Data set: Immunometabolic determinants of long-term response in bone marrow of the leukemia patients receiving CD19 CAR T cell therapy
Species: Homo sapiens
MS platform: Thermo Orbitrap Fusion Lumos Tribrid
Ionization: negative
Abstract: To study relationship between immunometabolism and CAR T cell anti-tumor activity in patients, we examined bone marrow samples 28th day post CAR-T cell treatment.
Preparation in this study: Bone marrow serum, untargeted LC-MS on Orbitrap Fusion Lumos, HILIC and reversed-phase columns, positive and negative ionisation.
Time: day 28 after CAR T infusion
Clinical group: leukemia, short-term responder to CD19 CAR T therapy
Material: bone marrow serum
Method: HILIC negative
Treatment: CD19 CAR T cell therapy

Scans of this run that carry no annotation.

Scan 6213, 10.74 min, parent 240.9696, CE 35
m/z 59.0134 100 / 162.8930 3 / 140.1835 3 / 124.9501 2 / 54.0476 2 / 85.0161 2 / 140.1128 2 / 73.0782 2

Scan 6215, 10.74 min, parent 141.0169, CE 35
m/z 59.0134 100

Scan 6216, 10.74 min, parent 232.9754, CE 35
m/z 59.0134 100

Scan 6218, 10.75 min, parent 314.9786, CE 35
m/z 59.0134 100 / 255.2321 13 / 188.9850 8 / 143.9721 8 / 232.9743 8 / 144.9786 5 / 69.9354 3 / 226.9810 3 / 133.8300 3 / 64.9511 2 / 103.8749 2 / 58.9920 2 / 112.0552 2

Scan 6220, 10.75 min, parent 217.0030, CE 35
m/z 59.0134 100 / 174.9917 5

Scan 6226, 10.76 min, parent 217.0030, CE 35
m/z 59.0134 100 / 60.0168 46 / 174.9925 3 / 126.1225 2

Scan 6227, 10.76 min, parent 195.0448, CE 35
m/z 68.9953 100 / 89.0209 59 / 113.0208 58 / 59.0134 56 / 114.0270 36 / 88.0479 32 / 88.0146 27 / 112.9850 26 / 112.0145 20 / 60.0530 20 / 89.0541 15 / 101.0015 13 / 61.0594 12 / 87.0418 10 / 90.0272 9 / 78.9588 7 / 45.0311 6 / 42.0092 4 / 127.0752 4 / 137.1137 4 / 89.0569 4 / 135.8613 4

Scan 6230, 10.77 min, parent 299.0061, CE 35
m/z 59.0134 100 / 217.0021 38 / 174.9917 25 / 89.0208 5 / 112.9851 4 / 129.0008 4 / 128.0072 2 / 129.0136 2 / 68.9954 2 / 62.0625 2

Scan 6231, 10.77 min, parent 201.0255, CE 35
m/z 59.0134 100

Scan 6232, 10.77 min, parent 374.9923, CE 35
m/z 217.0021 100 / 59.0134 67 / 174.9918 42 / 78.9587 3 / 226.9810 3 / 210.9093 3 / 132.9815 2 / 143.9719 2 / 144.9785 2

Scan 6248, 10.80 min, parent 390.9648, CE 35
m/z 217.0021 100 / 59.0134 65 / 174.9918 38 / 302.9678 3

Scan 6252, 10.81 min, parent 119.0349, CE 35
m/z 59.0134 100

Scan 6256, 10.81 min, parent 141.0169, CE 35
m/z 59.0134 100

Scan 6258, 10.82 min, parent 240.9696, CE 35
m/z 59.0134 100 / 77.9482 2 / 48.9811 2 / 198.2502 2 / 90.1275 2

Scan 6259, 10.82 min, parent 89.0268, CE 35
m/z 43.0185 100 / 89.0239 49 / 41.0028 28 / 71.0134 2

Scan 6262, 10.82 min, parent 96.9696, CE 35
m/z 78.9586 100 / 96.9691 4 / 76.9697 3 / 79.9572 3

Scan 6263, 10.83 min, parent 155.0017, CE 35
m/z 59.0134 100

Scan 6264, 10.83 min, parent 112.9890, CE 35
m/z 68.9954 100

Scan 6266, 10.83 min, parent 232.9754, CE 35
m/z 59.0134 100

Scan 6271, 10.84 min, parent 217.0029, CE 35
m/z 59.0134 100 / 174.9918 5

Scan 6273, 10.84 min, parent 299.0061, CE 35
m/z 59.0134 100 / 217.0021 37 / 174.9918 25 / 89.0209 6 / 68.9954 3 / 132.9815 3 / 112.9852 3

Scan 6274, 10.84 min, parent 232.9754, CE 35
m/z 59.0134 100 / 131.9722 3 / 87.9824 3 / 61.0178 2

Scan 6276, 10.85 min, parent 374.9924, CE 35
m/z 217.0021 100 / 59.0134 72 / 174.9918 47 / 78.9587 3 / 226.9810 3

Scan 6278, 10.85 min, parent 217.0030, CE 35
m/z 59.0134 100 / 60.0168 56 / 175.9954 5

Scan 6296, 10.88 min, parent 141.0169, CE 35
m/z 59.0134 100

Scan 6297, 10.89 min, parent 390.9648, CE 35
m/z 217.0021 100 / 59.0134 67 / 174.9917 34 / 186.9891 2 / 132.9815 2

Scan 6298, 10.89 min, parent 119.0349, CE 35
m/z 59.0134 100

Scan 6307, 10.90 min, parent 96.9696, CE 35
m/z 78.9586 100 / 96.9691 6 / 79.9570 3 / 76.9697 3 / 41.9982 3

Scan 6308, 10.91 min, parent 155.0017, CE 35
m/z 59.0134 100

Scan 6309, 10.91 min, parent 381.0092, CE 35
m/z 217.0021 100 / 59.0134 47 / 174.9917 29

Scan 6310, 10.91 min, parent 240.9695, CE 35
m/z 59.0134 100 / 219.8387 3 / 166.1745 2 / 204.0155 2 / 75.9039 2 / 183.0319 2

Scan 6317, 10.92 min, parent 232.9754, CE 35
m/z 59.0134 100

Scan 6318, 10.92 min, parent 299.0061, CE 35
m/z 59.0134 100 / 217.0021 34 / 174.9918 22 / 89.0209 4 / 68.9955 2

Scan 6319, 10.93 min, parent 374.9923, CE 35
m/z 217.0021 100 / 59.0134 63 / 174.9918 40

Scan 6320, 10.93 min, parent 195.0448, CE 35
m/z 68.9954 100 / 59.0134 46 / 113.0207 45 / 89.0209 43 / 88.0478 27 / 114.0271 25 / 88.0146 25 / 112.9850 24 / 112.0145 18 / 60.0530 16 / 101.0015 14 / 61.0593 11 / 89.0540 8 / 78.9588 8 / 87.0418 8 / 90.0272 8 / 75.0084 5 / 41.0029 5 / 76.0216 4 / 78.9438 3 / 72.9251 3

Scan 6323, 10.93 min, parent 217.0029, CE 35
m/z 59.0134 100 / 174.9918 6

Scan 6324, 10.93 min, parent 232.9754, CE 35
m/z 59.0134 100 / 131.9720 4 / 87.9826 2

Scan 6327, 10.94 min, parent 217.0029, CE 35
m/z 59.0134 100 / 60.0168 49 / 175.9956 5

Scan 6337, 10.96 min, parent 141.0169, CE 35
m/z 59.0134 100

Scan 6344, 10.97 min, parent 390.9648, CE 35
m/z 217.0021 100 / 59.0134 67 / 174.9917 38 / 302.9664 2

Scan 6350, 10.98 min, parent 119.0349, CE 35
m/z 59.0134 100

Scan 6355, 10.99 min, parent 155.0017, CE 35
m/z 59.0134 100

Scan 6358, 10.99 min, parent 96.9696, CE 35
m/z 78.9586 100 / 96.9691 5 / 76.9696 5 / 41.9982 3 / 79.9570 3

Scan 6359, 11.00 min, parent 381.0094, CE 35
m/z 217.0021 100 / 59.0134 44 / 174.9917 24

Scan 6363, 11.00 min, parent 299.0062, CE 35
m/z 59.0134 100 / 217.0021 35 / 174.9917 22 / 89.0209 5 / 68.9953 2 / 132.9815 2

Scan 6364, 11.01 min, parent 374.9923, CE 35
m/z 217.0021 100 / 59.0134 63 / 174.9918 41

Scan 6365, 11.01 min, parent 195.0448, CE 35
m/z 68.9954 100 / 59.0134 45 / 89.0209 40 / 113.0208 37 / 88.0479 25 / 114.0270 24 / 112.9851 22 / 88.0145 17 / 89.0541 13 / 101.0015 12 / 112.0146 11 / 60.0530 10 / 61.0592 9 / 88.0510 7 / 45.0311 6 / 87.0417 6 / 90.0272 6 / 59.0469 4 / 96.9693 4 / 40.0189 3 / 140.9146 3

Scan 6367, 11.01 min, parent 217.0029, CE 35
m/z 59.0134 100 / 174.9917 5

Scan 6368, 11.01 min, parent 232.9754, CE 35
m/z 59.0134 100

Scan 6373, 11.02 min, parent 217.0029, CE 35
m/z 59.0134 100 / 60.0168 48 / 175.9951 5 / 62.0513 2

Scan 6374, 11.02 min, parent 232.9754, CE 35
m/z 59.0134 100 / 87.9824 3 / 61.0177 3

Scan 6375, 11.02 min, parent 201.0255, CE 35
m/z 59.0134 100 / 89.0240 2

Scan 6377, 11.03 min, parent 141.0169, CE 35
m/z 59.0134 100

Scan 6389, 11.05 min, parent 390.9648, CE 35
m/z 217.0020 100 / 59.0134 65 / 174.9917 37 / 302.9673 2

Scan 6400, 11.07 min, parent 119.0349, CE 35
m/z 59.0134 100

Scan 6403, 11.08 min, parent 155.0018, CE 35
m/z 59.0134 100

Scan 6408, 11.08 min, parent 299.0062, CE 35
m/z 59.0134 100 / 217.0021 37 / 174.9918 24 / 89.0209 5

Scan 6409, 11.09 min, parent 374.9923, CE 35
m/z 217.0021 100 / 59.0134 59 / 174.9918 39

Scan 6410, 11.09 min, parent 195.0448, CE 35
m/z 68.9954 100 / 59.0134 52 / 89.0209 49 / 113.0208 36 / 112.9851 25 / 114.0269 24 / 88.0479 23 / 88.0146 20 / 112.0145 16 / 101.0015 15 / 89.0541 12 / 60.0530 12 / 61.0593 11 / 90.0272 10 / 87.0417 7 / 59.0467 5 / 68.0250 5 / 47.0766 4 / 44.0248 4 / 159.2036 4 / 41.0029 4 / 66.9948 3

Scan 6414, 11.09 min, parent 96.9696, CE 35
m/z 78.9586 100 / 96.9691 6 / 76.9697 4 / 79.9572 3 / 41.9982 2
